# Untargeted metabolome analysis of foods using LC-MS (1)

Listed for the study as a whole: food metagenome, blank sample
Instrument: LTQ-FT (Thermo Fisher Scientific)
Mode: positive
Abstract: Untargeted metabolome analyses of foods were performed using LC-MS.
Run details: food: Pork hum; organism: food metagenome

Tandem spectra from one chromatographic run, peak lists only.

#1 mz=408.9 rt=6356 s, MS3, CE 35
- 318.9 (999)
- 335.7 (100)

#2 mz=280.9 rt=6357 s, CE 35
- 197.7 (123)
- 199.2 (32)
- 234.0 (32)
- 237.1 (40)
- 249.0 (85)
- 250.3 (43)
- 262.9 (655)
- 265.1 (999)
- 266.3 (32)
- 281.0 (132)

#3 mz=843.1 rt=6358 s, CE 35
- 697.6 (524)
- 752.3 (451)
- 769.3 (999)

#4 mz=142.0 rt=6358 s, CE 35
- 97.9 (999)

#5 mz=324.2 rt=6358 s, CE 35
- 268.2 (162)
- 269.3 (999)
- 282.1 (39)
- 297.7 (70)
- 307.0 (59)
- 316.4 (79)

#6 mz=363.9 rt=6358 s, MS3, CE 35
- 291.9 (46)
- 318.9 (999)
- 319.9 (722)

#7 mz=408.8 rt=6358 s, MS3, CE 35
- 249.1 (146)
- 318.9 (999)
- 320.0 (120)
- 359.9 (76)

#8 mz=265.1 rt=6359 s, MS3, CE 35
- 126.3 (278)
- 248.9 (999)

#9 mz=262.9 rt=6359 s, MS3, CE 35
- 172.8 (903)
- 174.9 (999)
- 190.9 (539)
- 217.0 (286)
- 218.9 (330)
- 234.8 (364)
- 236.7 (195)

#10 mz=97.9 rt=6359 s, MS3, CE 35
- 57.0 (999)

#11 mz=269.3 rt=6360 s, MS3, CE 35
- 213.1 (999)

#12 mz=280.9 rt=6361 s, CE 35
- 249.1 (52)
- 262.9 (999)
- 265.1 (978)
- 265.9 (39)
- 271.4 (40)
- 274.6 (69)
- 276.4 (35)
- 280.9 (69)

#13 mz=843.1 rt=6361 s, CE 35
- 237.0 (999)
- 739.7 (74)
- 787.0 (45)

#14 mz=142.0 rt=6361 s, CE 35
- 97.8 (999)

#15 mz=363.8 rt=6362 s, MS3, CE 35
- 273.8 (48)
- 291.9 (84)
- 318.8 (999)
- 319.8 (961)

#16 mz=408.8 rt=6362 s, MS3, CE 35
- 106.0 (59)
- 318.9 (999)

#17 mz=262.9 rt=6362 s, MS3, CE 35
- 147.1 (33)
- 172.8 (999)
- 174.9 (663)
- 190.8 (44)
- 219.0 (161)
- 234.2 (72)
- 234.8 (47)
- 244.8 (130)
- 252.6 (54)

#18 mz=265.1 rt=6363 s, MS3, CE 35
- 249.0 (999)

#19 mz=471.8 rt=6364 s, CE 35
- 381.7 (999)
- 431.0 (125)
- 444.4 (76)
- 454.1 (86)

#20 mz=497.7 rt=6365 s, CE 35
- 351.2 (59)
- 390.9 (102)
- 394.8 (97)
- 407.0 (38)
- 414.4 (83)
- 421.7 (70)
- 452.0 (111)
- 453.2 (328)
- 456.7 (50)
- 458.7 (258)
- 459.8 (33)
- 469.3 (645)
- 475.4 (211)
- 480.2 (999)
- 488.8 (88)
- 497.9 (215)

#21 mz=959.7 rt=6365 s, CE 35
- 782.7 (103)
- 854.6 (999)

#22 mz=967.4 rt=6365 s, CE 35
- 764.1 (999)

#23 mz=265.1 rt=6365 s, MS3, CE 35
- 237.9 (135)
- 242.6 (52)
- 249.0 (999)

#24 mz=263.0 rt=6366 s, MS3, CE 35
- 172.8 (999)
- 174.8 (232)
- 190.9 (155)
- 236.9 (333)

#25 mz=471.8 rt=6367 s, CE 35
- 299.5 (104)
- 399.6 (301)
- 427.3 (431)
- 451.2 (523)
- 454.0 (207)
- 458.3 (999)
- 461.9 (178)
- 463.1 (154)

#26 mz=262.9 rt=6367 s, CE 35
- 127.0 (188)
- 172.9 (999)
- 174.8 (569)
- 190.6 (318)
- 219.0 (741)
- 220.7 (64)
- 236.5 (93)
- 237.9 (32)
- 249.8 (184)
- 263.0 (71)

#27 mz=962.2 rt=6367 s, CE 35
- 871.7 (999)
- 888.0 (273)

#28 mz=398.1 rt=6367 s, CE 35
- 128.7 (167)
- 161.7 (49)
- 199.9 (49)
- 234.5 (75)
- 248.0 (31)
- 252.0 (206)
- 272.2 (33)
- 276.2 (112)
- 290.0 (33)
- 294.1 (104)
- 296.2 (999)
- 302.1 (946)
- 309.1 (187)
- 310.1 (116)
- 311.1 (107)
- 318.8 (104)
- 320.3 (60)
- 334.4 (59)
- 338.1 (701)
- 340.1 (151)
- 356.5 (836)
- 357.3 (276)
- 362.0 (134)
- 368.0 (594)
- 373.5 (43)
- 375.5 (120)
- 376.2 (200)
- 377.7 (192)
- 380.2 (520)
- 383.8 (380)
- 384.4 (507)
- 392.6 (199)
- 397.7 (294)

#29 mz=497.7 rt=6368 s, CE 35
- 377.0 (858)
- 452.1 (999)
- 460.5 (138)

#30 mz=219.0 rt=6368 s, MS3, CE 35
- 92.9 (999)
- 172.7 (913)
- 174.7 (910)

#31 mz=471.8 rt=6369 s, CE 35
- 315.4 (405)
- 431.9 (615)
- 449.4 (531)
- 453.9 (76)
- 458.7 (999)
- 471.8 (561)

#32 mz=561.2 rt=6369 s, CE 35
- 397.2 (152)
- 461.8 (321)
- 483.1 (423)
- 514.8 (852)
- 515.8 (206)
- 517.6 (950)
- 520.0 (755)
- 520.9 (465)
- 533.6 (473)
- 538.3 (271)
- 546.2 (613)
- 552.0 (999)

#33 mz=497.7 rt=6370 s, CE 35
- 365.1 (671)
- 391.4 (664)
- 433.7 (642)
- 451.4 (739)
- 461.2 (999)
- 488.3 (460)

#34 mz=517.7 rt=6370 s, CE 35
- 169.9 (191)
- 335.5 (368)
- 378.0 (192)
- 387.3 (137)
- 409.9 (315)
- 411.4 (441)
- 412.8 (143)
- 413.9 (143)
- 444.9 (395)
- 477.4 (716)
- 497.3 (999)
- 499.9 (67)
- 502.1 (331)
- 507.7 (333)

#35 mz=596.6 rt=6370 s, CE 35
- 215.1 (98)
- 344.7 (148)
- 398.1 (50)
- 467.6 (119)
- 469.6 (48)
- 507.1 (686)
- 508.0 (482)
- 508.9 (137)
- 522.7 (999)
- 524.6 (328)
- 533.6 (112)
- 538.9 (265)
- 540.2 (196)
- 541.2 (155)
- 553.9 (235)
- 577.6 (293)
- 580.8 (100)
- 588.5 (221)

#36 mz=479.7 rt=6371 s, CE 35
- 252.1 (77)
- 383.2 (448)
- 389.7 (999)
- 390.4 (175)
- 407.5 (124)
- 423.8 (122)
- 434.9 (610)
- 435.7 (536)
- 436.9 (64)
- 437.8 (109)
- 463.5 (117)

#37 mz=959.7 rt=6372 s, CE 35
- 730.8 (999)

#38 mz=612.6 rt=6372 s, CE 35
- 158.0 (171)
- 523.8 (102)
- 537.8 (141)
- 548.0 (238)
- 566.9 (317)
- 576.7 (247)
- 582.8 (999)

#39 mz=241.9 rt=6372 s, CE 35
- 183.1 (34)
- 197.8 (156)
- 200.8 (51)
- 213.9 (999)
- 224.2 (47)
- 225.4 (91)
- 228.6 (116)

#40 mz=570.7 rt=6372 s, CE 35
- 475.8 (154)
- 496.9 (468)
- 506.6 (999)
- 550.7 (888)
- 552.8 (69)
